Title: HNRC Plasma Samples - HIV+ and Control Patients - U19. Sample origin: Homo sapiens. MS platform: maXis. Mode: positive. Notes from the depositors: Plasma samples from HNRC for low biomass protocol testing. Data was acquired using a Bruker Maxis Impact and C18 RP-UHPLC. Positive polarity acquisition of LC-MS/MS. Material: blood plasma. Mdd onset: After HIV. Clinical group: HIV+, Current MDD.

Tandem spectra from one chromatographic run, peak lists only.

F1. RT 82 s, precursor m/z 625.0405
strong (>30%): 622.0291
medium (5-30%): 623.0312 540.0067
weak (<5%): 558.0167 477.9895 475.9935 455.9887 393.9716

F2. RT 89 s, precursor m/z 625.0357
strong (>30%): 622.0289
medium (5-30%): 623.0323 540.0072
weak (<5%): 558.0170 477.9896 475.9931 455.9885 393.9715

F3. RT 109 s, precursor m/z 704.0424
strong (>30%): 644.0087
medium (5-30%): 645.0081 622.0450 602.0280
weak (<5%): 86.0952

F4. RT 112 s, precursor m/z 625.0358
strong (>30%): 622.0285
medium (5-30%): 623.0320 540.0063
weak (<5%): 558.0167 477.9885 475.9947 455.9883 393.9709

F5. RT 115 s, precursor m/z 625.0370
strong (>30%): 622.0289
medium (5-30%): 623.0316 540.0059
weak (<5%): 558.0164 477.9897 475.9938 455.9868 393.9706

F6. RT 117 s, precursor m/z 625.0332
strong (>30%): 622.0286
medium (5-30%): 623.0312 540.0060
weak (<5%): 558.0167 477.9897 475.9934 455.9887 393.9704

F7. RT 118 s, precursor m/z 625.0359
strong (>30%): 622.0283
medium (5-30%): 623.0317 540.0062
weak (<5%): 558.0157 477.9897 475.9937 455.9881 393.9713

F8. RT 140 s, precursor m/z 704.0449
strong (>30%): 644.0115
medium (5-30%): 645.0150 622.0259 602.0208 582.0274

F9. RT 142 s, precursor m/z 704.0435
strong (>30%): 644.0103
medium (5-30%): 645.0154 602.0246 582.0048

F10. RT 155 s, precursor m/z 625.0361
strong (>30%): 622.0288
medium (5-30%): 623.0314 540.0060
weak (<5%): 558.0171 477.9906 475.9944 455.9866 393.9715

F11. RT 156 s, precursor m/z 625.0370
strong (>30%): 622.0289
medium (5-30%): 623.0320 540.0066
weak (<5%): 558.0173 477.9896 475.9937 455.9880 393.9711

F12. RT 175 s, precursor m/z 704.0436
strong (>30%): 644.0074
medium (5-30%): 645.0125 622.0286 602.9987 602.0281

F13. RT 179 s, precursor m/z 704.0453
strong (>30%): 644.0071
medium (5-30%): 657.9800 645.0103 643.9384 622.0451 603.0323 602.0251

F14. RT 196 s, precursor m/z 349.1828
strong (>30%): 349.1833
medium (5-30%): 296.1374 243.9357 232.1170 225.0965 208.0715 152.0799 130.9992 110.0708 84.0456

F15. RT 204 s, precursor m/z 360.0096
strong (>30%): 146.1166
medium (5-30%): 260.1498 228.1947 172.1367 160.0681 159.0953 159.0647 146.0906 123.1175 106.0846 102.0900 84.9601

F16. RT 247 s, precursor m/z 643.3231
strong (>30%): 201.1240 173.1286
medium (5-30%): 580.2746 451.2314 365.1924 337.1987 322.1888 272.1617 252.1086 224.1139 201.0869 195.0890 175.1200 174.1315 173.0935 167.0932 158.0923 110.0714 86.0960
weak (<5%): 565.2725 323.1917 305.1605 251.1505 234.0985 223.1581 128.1069 120.0824 101.0722

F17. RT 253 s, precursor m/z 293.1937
strong (>30%): 248.1160 230.1056 212.0952 194.0855 72.0800
medium (5-30%): 275.1272 257.1167 249.1177 239.1077 232.1066 231.1101 213.0998 207.0870 202.1243 193.1188 193.0725 189.0769 172.9906 171.0698 157.0540 153.0561 138.1252 132.0633
weak (<5%): 226.0767 184.1171 175.0620

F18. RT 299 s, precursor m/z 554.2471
strong (>30%): 554.2461
medium (5-30%): 536.2344
weak (<5%): 538.2803 537.2375 519.2280 502.2665 500.2102 484.2605 219.0548 148.0048

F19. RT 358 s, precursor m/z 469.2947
strong (>30%): 454.2975 414.3011 339.2740

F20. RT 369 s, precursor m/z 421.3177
strong (>30%): 376.2583
medium (5-30%): 377.2632 358.2566 302.1901 209.1281
weak (<5%): 188.9601

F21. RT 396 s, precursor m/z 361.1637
strong (>30%): 197.0740 140.0525 98.0054
medium (5-30%): 268.1483 250.1589 171.0947 141.0544
weak (<5%): 347.1587 251.1635 199.0701 198.0767 172.0990 169.0780 158.0961 146.0968 142.0489 131.0861 129.0694 120.0815 117.0696 100.0007 99.0078 91.0546

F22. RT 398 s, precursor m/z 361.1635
strong (>30%): 140.0521 98.0053
medium (5-30%): 268.1498 250.1584 197.0735 195.0594 171.0948 141.0549 138.0372 117.0691
weak (<5%): 347.1582 251.1622 198.0769 172.0954 169.0785 142.0479 129.0710 120.0808 118.0723 105.0700 100.0017 91.0543 70.9953

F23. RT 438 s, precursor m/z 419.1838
strong (>30%): 419.1836
medium (5-30%): 321.1442
weak (<5%): 341.1787 322.1470 286.1127 285.1121 221.0562 146.9801

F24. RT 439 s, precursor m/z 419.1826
strong (>30%): 419.1821
medium (5-30%): 285.1122 146.9804
weak (<5%): 359.1824 321.1500 221.0511 119.0865

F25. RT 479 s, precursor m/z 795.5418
strong (>30%): 795.5438
medium (5-30%): 133.0854
weak (<5%): 437.2061

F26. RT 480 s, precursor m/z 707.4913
strong (>30%): 707.4922
weak (<5%): 644.0082

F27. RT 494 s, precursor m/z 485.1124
strong (>30%): 485.1130
medium (5-30%): 373.2270 80.9468

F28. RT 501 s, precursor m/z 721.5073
strong (>30%): 721.5086
weak (<5%): 80.9473

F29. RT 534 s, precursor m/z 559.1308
strong (>30%): 559.1296
medium (5-30%): 301.0620 287.0110 225.0645 80.9488
weak (<5%): 557.3912 357.0630 268.0010

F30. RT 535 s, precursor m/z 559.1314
strong (>30%): 559.1306
medium (5-30%): 357.0703
weak (<5%): 374.0980 373.0970 358.0657 356.0703 355.0713 301.0568 300.0611 299.0592 298.0832 288.0158 287.0095 286.0097 285.0082 270.9931 268.9995 227.0403 226.0690 226.0374 225.0560 224.0647 223.0657 80.9528
